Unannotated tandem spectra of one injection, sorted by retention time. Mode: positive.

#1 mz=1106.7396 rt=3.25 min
mz 57.0686 intens 2
mz 336.1969 intens 1
mz 355.2328 intens 1
mz 421.2722 intens 1
mz 452.2567 intens 2
mz 503.2854 intens 1
mz 596.3104 intens 1
mz 609.3331 intens 1
mz 614.3505 intens 1
mz 615.3542 intens 1
mz 915.6677 intens 2
mz 959.6912 intens 2
mz 961.8330 intens 1
mz 1022.5589 intens 1
mz 1062.9871 intens 1
mz 1071.7848 intens 1
mz 1090.7415 intens 1
mz 1099.6906 intens 1
mz 1099.7819 intens 2
mz 1100.3495 intens 1
mz 1106.7460 intens 100

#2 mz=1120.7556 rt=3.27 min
mz 169.1997 intens 1
mz 693.3281 intens 1
mz 861.6017 intens 1
mz 874.6049 intens 1
mz 1117.8691 intens 1
mz 1120.7637 intens 100

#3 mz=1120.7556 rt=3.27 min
mz 85.0986 intens 1
mz 175.1336 intens 1
mz 279.1732 intens 1
mz 306.2035 intens 1
mz 525.2714 intens 1
mz 546.3204 intens 1
mz 554.3185 intens 2
mz 600.3289 intens 1
mz 607.3634 intens 1
mz 628.3510 intens 2
mz 629.3708 intens 1
mz 647.3754 intens 3
mz 661.3635 intens 1
mz 732.4861 intens 1
mz 782.9957 intens 1
mz 831.5990 intens 1
mz 874.0078 intens 1
mz 884.6418 intens 1
mz 927.7042 intens 1
mz 929.6484 intens 1
mz 957.2488 intens 1
mz 959.7101 intens 1
mz 973.6886 intens 2
mz 1029.7791 intens 1
mz 1079.3632 intens 1
mz 1120.7628 intens 100

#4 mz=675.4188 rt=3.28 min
mz 675.2454 intens 3
mz 675.4198 intens 100
mz 675.4962 intens 25
mz 675.5599 intens 1
mz 675.6075 intens 1

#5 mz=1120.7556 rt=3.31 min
mz 775.5117 intens 6
mz 1114.2252 intens 3
mz 1114.4161 intens 2
mz 1117.4641 intens 1
mz 1120.7581 intens 100

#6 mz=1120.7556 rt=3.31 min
mz 333.1870 intens 1
mz 408.2767 intens 5
mz 1074.6980 intens 2
mz 1114.2883 intens 1
mz 1114.5421 intens 1
mz 1118.2239 intens 2
mz 1120.7607 intens 100

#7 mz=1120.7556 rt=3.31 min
mz 401.2775 intens 1
mz 534.2846 intens 2
mz 555.2736 intens 1
mz 592.3346 intens 3
mz 614.4738 intens 5
mz 647.3774 intens 2
mz 661.3845 intens 4
mz 672.2119 intens 1
mz 796.5727 intens 3
mz 834.4628 intens 2
mz 836.2917 intens 1
mz 860.5848 intens 4
mz 863.6299 intens 1
mz 935.0301 intens 1
mz 973.6666 intens 3
mz 974.7007 intens 1
mz 1011.7499 intens 3
mz 1076.7509 intens 1
mz 1077.1707 intens 1
mz 1077.7227 intens 1
mz 1096.8102 intens 1
mz 1106.7676 intens 2
mz 1113.7236 intens 1
mz 1113.9880 intens 1
mz 1114.5074 intens 2
mz 1115.3041 intens 2
mz 1118.0773 intens 1
mz 1120.7611 intens 100

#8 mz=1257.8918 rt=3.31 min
mz 1257.2013 intens 5
mz 1257.7263 intens 6
mz 1257.8917 intens 100
mz 1258.2161 intens 4
mz 1258.3835 intens 1

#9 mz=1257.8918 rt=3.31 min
mz 571.3452 intens 6
mz 592.5133 intens 2
mz 642.7007 intens 2
mz 1249.8289 intens 2
mz 1252.8870 intens 1
mz 1255.3236 intens 1
mz 1257.8928 intens 100

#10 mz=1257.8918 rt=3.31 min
mz 88.0906 intens 4
mz 146.1864 intens 1
mz 175.1324 intens 4
mz 337.1817 intens 7
mz 401.2428 intens 1
mz 528.2319 intens 1
mz 675.4067 intens 4
mz 1179.6021 intens 1
mz 1240.6897 intens 3
mz 1252.9236 intens 5
mz 1257.8915 intens 100

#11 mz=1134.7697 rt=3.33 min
mz 691.4163 intens 1
mz 941.7174 intens 1
mz 1092.1237 intens 1
mz 1134.7775 intens 100

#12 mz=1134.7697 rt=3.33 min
mz 661.3959 intens 2
mz 727.5699 intens 1
mz 742.9490 intens 1
mz 941.6948 intens 1
mz 950.8403 intens 1
mz 1134.7798 intens 100

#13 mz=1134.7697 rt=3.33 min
mz 60.0540 intens 1
mz 193.1248 intens 1
mz 450.4366 intens 1
mz 496.3049 intens 1
mz 555.2735 intens 1
mz 614.3458 intens 1
mz 643.3767 intens 3
mz 661.3864 intens 2
mz 688.5189 intens 1
mz 828.6504 intens 1
mz 838.4802 intens 1
mz 838.6046 intens 1
mz 856.6068 intens 1
mz 898.6721 intens 2
mz 924.6662 intens 1
mz 943.6779 intens 1
mz 987.6970 intens 2
mz 988.8619 intens 1
mz 991.7239 intens 1
mz 1004.7022 intens 1
mz 1025.6571 intens 1
mz 1090.7914 intens 1
mz 1091.7241 intens 1
mz 1127.9161 intens 1
mz 1134.7793 intens 100

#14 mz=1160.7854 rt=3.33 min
mz 1013.7611 intens 1
mz 1142.8058 intens 1
mz 1160.7953 intens 100

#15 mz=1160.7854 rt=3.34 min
mz 375.9917 intens 1
mz 571.3425 intens 1
mz 580.3433 intens 1
mz 1013.7111 intens 1
mz 1015.7473 intens 1
mz 1160.7964 intens 100

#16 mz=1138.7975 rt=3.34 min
mz 173.1271 intens 3
mz 200.1343 intens 2
mz 220.1295 intens 2
mz 282.1754 intens 2
mz 478.4208 intens 1
mz 496.3207 intens 1
mz 530.2725 intens 1
mz 580.3342 intens 2
mz 593.4216 intens 1
mz 611.3389 intens 1
mz 643.3843 intens 5
mz 643.4094 intens 3
mz 646.5251 intens 1
mz 647.3801 intens 1
mz 657.4052 intens 3
mz 657.5665 intens 1
mz 661.3873 intens 22
mz 662.4011 intens 4
mz 663.5981 intens 2
mz 676.3898 intens 2
mz 713.5550 intens 1
mz 750.2438 intens 1
mz 791.6276 intens 1
mz 991.7242 intens 1
mz 1097.8798 intens 4
mz 1111.1979 intens 2
mz 1132.5892 intens 1
mz 1138.8082 intens 100

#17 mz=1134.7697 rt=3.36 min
mz 207.1440 intens 2
mz 548.3022 intens 1
mz 773.5897 intens 1
mz 1029.5898 intens 1
mz 1116.7646 intens 1
mz 1134.7725 intens 100

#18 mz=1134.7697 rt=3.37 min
mz 228.1004 intens 2
mz 291.2193 intens 1
mz 464.7916 intens 1
mz 536.2944 intens 1
mz 579.5840 intens 1
mz 661.3721 intens 1
mz 897.6847 intens 2
mz 1090.7404 intens 1
mz 1108.7294 intens 1
mz 1116.7590 intens 1
mz 1129.8428 intens 1
mz 1134.7712 intens 100

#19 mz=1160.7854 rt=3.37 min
mz 1079.6790 intens 3
mz 1145.6581 intens 2
mz 1154.3469 intens 1
mz 1154.5114 intens 1
mz 1160.7885 intens 100

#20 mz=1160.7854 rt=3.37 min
mz 379.2635 intens 1
mz 423.2436 intens 3
mz 1009.7397 intens 1
mz 1055.7271 intens 1
mz 1116.7690 intens 1
mz 1128.6348 intens 6
mz 1143.7632 intens 3
mz 1147.2076 intens 4
mz 1154.1128 intens 1
mz 1154.6582 intens 1
mz 1160.7936 intens 100

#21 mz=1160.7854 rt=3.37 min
mz 59.0515 intens 8
mz 276.1584 intens 5
mz 334.2166 intens 2
mz 459.2495 intens 1
mz 518.2967 intens 1
mz 559.3524 intens 2
mz 614.3542 intens 4
mz 647.4100 intens 3
mz 651.3407 intens 2
mz 813.6080 intens 1
mz 856.5962 intens 5
mz 924.7260 intens 1
mz 968.6922 intens 1
mz 1013.7635 intens 1
mz 1057.6829 intens 3
mz 1116.7362 intens 4
mz 1117.7644 intens 2
mz 1118.7241 intens 2
mz 1131.0646 intens 2
mz 1153.7831 intens 2
mz 1154.0415 intens 2
mz 1160.7863 intens 100

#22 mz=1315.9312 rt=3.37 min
mz 1182.7125 intens 5
mz 1190.3251 intens 4
mz 1315.9454 intens 100

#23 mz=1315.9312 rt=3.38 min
mz 590.4774 intens 15
mz 1178.7822 intens 3
mz 1315.9364 intens 100

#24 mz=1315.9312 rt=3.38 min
mz 168.0683 intens 37
mz 485.3578 intens 3
mz 886.0369 intens 8
mz 1149.7816 intens 8
mz 1150.8018 intens 5
mz 1315.9321 intens 100

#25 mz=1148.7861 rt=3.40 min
mz 188.0655 intens 2
mz 375.1949 intens 1
mz 746.0134 intens 1
mz 1139.6494 intens 1
mz 1142.3007 intens 1
mz 1143.1277 intens 1
mz 1148.7911 intens 100

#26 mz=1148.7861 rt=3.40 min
mz 322.3078 intens 1
mz 365.2146 intens 1
mz 624.4890 intens 2
mz 769.5811 intens 1
mz 955.7178 intens 1
mz 1001.7430 intens 1
mz 1066.7993 intens 1
mz 1147.1558 intens 1
mz 1148.7913 intens 100

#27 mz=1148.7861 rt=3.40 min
mz 212.9263 intens 1
mz 290.1817 intens 1
mz 368.2165 intens 1
mz 421.2374 intens 1
mz 421.2821 intens 1
mz 479.2786 intens 1
mz 561.4315 intens 2
mz 606.3916 intens 1
mz 657.4208 intens 1
mz 661.3917 intens 1
mz 675.4144 intens 2
mz 794.4382 intens 1
mz 826.6335 intens 1
mz 838.4519 intens 1
mz 842.6135 intens 1
mz 911.6725 intens 1
mz 938.6804 intens 1
mz 1001.7230 intens 1
mz 1104.7471 intens 1
mz 1131.7489 intens 1
mz 1145.7390 intens 1
mz 1148.7871 intens 100

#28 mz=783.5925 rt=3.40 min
mz 231.1684 intens 3
mz 330.2423 intens 1
mz 500.8676 intens 1
mz 557.4808 intens 2
mz 558.2516 intens 1
mz 670.5092 intens 5
mz 768.8635 intens 2
mz 779.3964 intens 1
mz 783.5948 intens 100

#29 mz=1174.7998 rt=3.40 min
mz 635.1294 intens 1
mz 1174.8063 intens 100

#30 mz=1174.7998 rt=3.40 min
mz 394.4770 intens 1
mz 471.2910 intens 1
mz 984.7034 intens 1
mz 1134.9084 intens 1
mz 1174.8090 intens 100

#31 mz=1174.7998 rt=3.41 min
mz 61.0522 intens 1
mz 261.2155 intens 1
mz 364.1817 intens 1
mz 480.2784 intens 1
mz 488.2884 intens 1
mz 500.4114 intens 1
mz 508.2942 intens 1
mz 552.5018 intens 1
mz 654.5087 intens 1
mz 668.5239 intens 1
mz 835.4543 intens 1
mz 838.4720 intens 1
mz 848.5446 intens 1
mz 851.6380 intens 1
mz 868.6337 intens 1
mz 869.6551 intens 1
mz 895.6350 intens 1
mz 915.6558 intens 1
mz 921.5340 intens 1
mz 941.0338 intens 1
mz 1009.7260 intens 1
mz 1027.7371 intens 1
mz 1028.7683 intens 1
mz 1099.4703 intens 1
mz 1102.7737 intens 1
mz 1146.6752 intens 1
mz 1172.4030 intens 1
mz 1174.8035 intens 100

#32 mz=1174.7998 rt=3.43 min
mz 264.1626 intens 1
mz 519.6119 intens 1
mz 735.4366 intens 1
mz 1159.7812 intens 1
mz 1168.7968 intens 1
mz 1169.5638 intens 1
mz 1174.8052 intens 100

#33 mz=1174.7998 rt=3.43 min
mz 744.6390 intens 1
mz 796.3913 intens 1
mz 868.3409 intens 1
mz 868.6464 intens 1
mz 897.6539 intens 1
mz 947.0370 intens 2
mz 1029.7535 intens 1
mz 1172.1676 intens 1
mz 1174.8091 intens 100

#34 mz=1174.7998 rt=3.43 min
mz 59.0582 intens 3
mz 81.0328 intens 2
mz 198.0724 intens 1
mz 302.1835 intens 1
mz 534.2778 intens 3
mz 614.3533 intens 1
mz 628.3784 intens 3
mz 643.3744 intens 2
mz 681.3121 intens 1
mz 800.5652 intens 1
mz 816.4478 intens 1
mz 824.4579 intens 2
mz 842.6113 intens 1
mz 914.6616 intens 2
mz 915.2059 intens 1
mz 929.6452 intens 2
mz 938.7402 intens 1
mz 1007.5842 intens 1
mz 1009.6940 intens 1
mz 1130.7797 intens 1
mz 1157.7926 intens 4
mz 1168.0073 intens 1
mz 1168.2634 intens 1
mz 1168.8064 intens 2
mz 1168.9017 intens 1
mz 1169.6820 intens 1
mz 1172.8104 intens 1
mz 1174.8069 intens 100

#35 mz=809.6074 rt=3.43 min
mz 101.0683 intens 6
mz 552.0892 intens 1
mz 597.4672 intens 3
mz 804.6581 intens 3
mz 809.6096 intens 100

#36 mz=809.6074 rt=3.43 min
mz 129.0891 intens 5
mz 213.0671 intens 7
mz 289.2492 intens 5
mz 468.3625 intens 3
mz 598.4480 intens 6
mz 648.4441 intens 3
mz 697.5295 intens 2
mz 764.6115 intens 5
mz 791.5765 intens 2
mz 804.6188 intens 3
mz 805.0701 intens 2
mz 809.6027 intens 100

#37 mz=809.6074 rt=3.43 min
mz 87.0445 intens 9
mz 283.2598 intens 10
mz 352.2158 intens 10
mz 378.2373 intens 13
mz 483.3714 intens 2
mz 551.4528 intens 4
mz 556.4454 intens 16
mz 597.4600 intens 6
mz 635.5043 intens 5
mz 678.5106 intens 6
mz 696.5349 intens 16
mz 697.5249 intens 2
mz 731.5035 intens 10
mz 765.6534 intens 2
mz 809.6088 intens 100

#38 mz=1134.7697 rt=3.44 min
mz 122.0304 intens 1
mz 320.1878 intens 1
mz 665.3522 intens 1
mz 727.5340 intens 1
mz 888.6641 intens 1
mz 941.7134 intens 1
mz 969.6910 intens 1
mz 987.7189 intens 1
mz 1102.9362 intens 1
mz 1119.3673 intens 2
mz 1129.4480 intens 1
mz 1129.5369 intens 1
mz 1130.1409 intens 1
mz 1131.3779 intens 1
mz 1134.7740 intens 100

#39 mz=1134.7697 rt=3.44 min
mz 115.0746 intens 3
mz 217.1752 intens 2
mz 332.1859 intens 2
mz 456.7161 intens 1
mz 518.3046 intens 3
mz 629.3568 intens 1
mz 661.4254 intens 2
mz 839.4642 intens 1
mz 891.6572 intens 2
mz 941.6820 intens 1
mz 986.7144 intens 1
mz 1127.8682 intens 1
mz 1128.3444 intens 1
mz 1128.8503 intens 1
mz 1129.2391 intens 1
mz 1130.4244 intens 1
mz 1134.7759 intens 100

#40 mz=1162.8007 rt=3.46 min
mz 866.6101 intens 1
mz 1015.7243 intens 1
mz 1017.7203 intens 1
mz 1118.7937 intens 1
mz 1162.8060 intens 100

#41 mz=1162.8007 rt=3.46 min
mz 488.4656 intens 1
mz 654.4198 intens 2
mz 1132.7854 intens 1
mz 1156.5686 intens 1
mz 1160.8120 intens 1
mz 1162.8069 intens 100

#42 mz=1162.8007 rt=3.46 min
mz 86.0981 intens 1
mz 378.2072 intens 1
mz 449.2784 intens 1
mz 646.2480 intens 1
mz 675.4069 intens 1
mz 683.3839 intens 1
mz 702.5336 intens 1
mz 737.3516 intens 1
mz 795.4690 intens 1
mz 838.4647 intens 1
mz 926.7116 intens 1
mz 1015.7280 intens 1
mz 1144.7886 intens 1
mz 1157.3453 intens 1
mz 1162.8083 intens 100

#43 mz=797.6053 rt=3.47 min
mz 162.1492 intens 1
mz 201.1611 intens 1
mz 265.1135 intens 1
mz 486.3790 intens 1
mz 571.9003 intens 1
mz 580.3008 intens 1
mz 585.4597 intens 1
mz 638.5026 intens 1
mz 654.9761 intens 1
mz 673.4222 intens 1
mz 689.9579 intens 1
mz 740.5753 intens 1
mz 753.6074 intens 1
mz 797.6124 intens 100

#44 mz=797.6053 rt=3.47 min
mz 72.0788 intens 3
mz 86.0959 intens 1
mz 117.0937 intens 1
mz 184.0757 intens 1
mz 330.2550 intens 1
mz 362.1973 intens 1
mz 521.3726 intens 2
mz 539.4556 intens 1
mz 539.5118 intens 1
mz 566.4662 intens 1
mz 571.4711 intens 1
mz 585.4592 intens 1
mz 638.5064 intens 1
mz 683.5190 intens 1
mz 684.5336 intens 2
mz 685.5361 intens 1
mz 694.5837 intens 2
mz 744.4680 intens 2
mz 793.2121 intens 1
mz 797.6103 intens 100

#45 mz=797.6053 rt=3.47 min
mz 57.0351 intens 2
mz 72.0808 intens 3
mz 121.0998 intens 2
mz 133.0905 intens 1
mz 197.2214 intens 3
mz 379.2008 intens 1
mz 486.3942 intens 1
mz 535.4969 intens 2
mz 540.4411 intens 2
mz 567.4506 intens 2
mz 585.4673 intens 4
mz 586.4739 intens 2
mz 603.5104 intens 2
mz 638.5106 intens 3
mz 638.5446 intens 3
mz 642.5051 intens 2
mz 642.5431 intens 2
mz 666.5046 intens 3
mz 666.5347 intens 2
mz 667.5050 intens 2
mz 670.5362 intens 1
mz 684.5318 intens 10
mz 685.5173 intens 10
mz 753.5695 intens 3
mz 754.5854 intens 1
mz 756.1105 intens 1
mz 794.1624 intens 2
mz 797.6121 intens 100

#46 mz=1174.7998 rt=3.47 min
mz 669.3637 intens 1
mz 870.6141 intens 4
mz 912.5853 intens 2
mz 1167.6487 intens 1
mz 1168.5704 intens 2
mz 1170.1194 intens 1
mz 1174.8048 intens 100

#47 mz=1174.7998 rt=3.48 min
mz 356.3872 intens 2
mz 449.3077 intens 1
mz 612.3433 intens 1
mz 817.6558 intens 3
mz 866.6997 intens 1
mz 868.6566 intens 1
mz 914.8392 intens 1
mz 938.7022 intens 4
mz 946.6113 intens 1
mz 1171.9202 intens 1
mz 1171.9890 intens 1
mz 1174.7983 intens 100

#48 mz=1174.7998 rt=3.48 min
mz 185.1143 intens 2
mz 264.1348 intens 2
mz 283.2652 intens 2
mz 369.2698 intens 3
mz 380.1797 intens 4
mz 467.2921 intens 2
mz 492.4610 intens 5
mz 511.2679 intens 3
mz 558.3530 intens 4
mz 681.2695 intens 1
mz 696.4158 intens 4
mz 697.3824 intens 4
mz 824.4845 intens 2
mz 962.6625 intens 2
mz 1112.7646 intens 3
mz 1146.3496 intens 6
mz 1167.9559 intens 3
mz 1168.2041 intens 1
mz 1174.8043 intens 100

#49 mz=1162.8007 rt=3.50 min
mz 621.0306 intens 1
mz 969.6978 intens 1
mz 1015.7295 intens 1
mz 1022.9913 intens 1
mz 1068.4402 intens 1
mz 1118.7664 intens 1
mz 1158.0391 intens 1
mz 1162.8094 intens 100

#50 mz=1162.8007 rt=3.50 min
mz 91.0127 intens 1
mz 578.3180 intens 1
mz 810.2104 intens 2
mz 841.8879 intens 1
mz 872.2770 intens 2
mz 1012.5612 intens 1
mz 1155.1639 intens 1
mz 1155.3695 intens 1
mz 1158.3097 intens 1
mz 1162.8123 intens 100

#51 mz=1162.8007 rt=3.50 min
mz 59.0609 intens 1
mz 242.1816 intens 1
mz 446.2686 intens 1
mz 479.2724 intens 1
mz 639.3709 intens 1
mz 643.3831 intens 1
mz 647.3618 intens 1
mz 657.4119 intens 1
mz 661.3988 intens 1
mz 683.3626 intens 1
mz 690.0820 intens 1
mz 691.3875 intens 1
mz 801.5910 intens 1
mz 838.4841 intens 1
mz 840.6505 intens 1
mz 884.6167 intens 1
mz 997.7499 intens 1
mz 1015.7368 intens 1
mz 1017.7637 intens 1
mz 1118.7589 intens 1
mz 1144.8473 intens 1
mz 1148.8101 intens 1
mz 1162.8113 intens 100

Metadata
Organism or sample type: Antarctic bacteria
Mass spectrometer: Agilent QTOF
Preparation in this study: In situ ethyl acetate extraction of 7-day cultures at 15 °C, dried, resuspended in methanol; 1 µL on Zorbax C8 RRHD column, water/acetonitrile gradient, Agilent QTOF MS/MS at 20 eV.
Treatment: sodium nitroprusside (SNP)
Medium: ISP4
Project: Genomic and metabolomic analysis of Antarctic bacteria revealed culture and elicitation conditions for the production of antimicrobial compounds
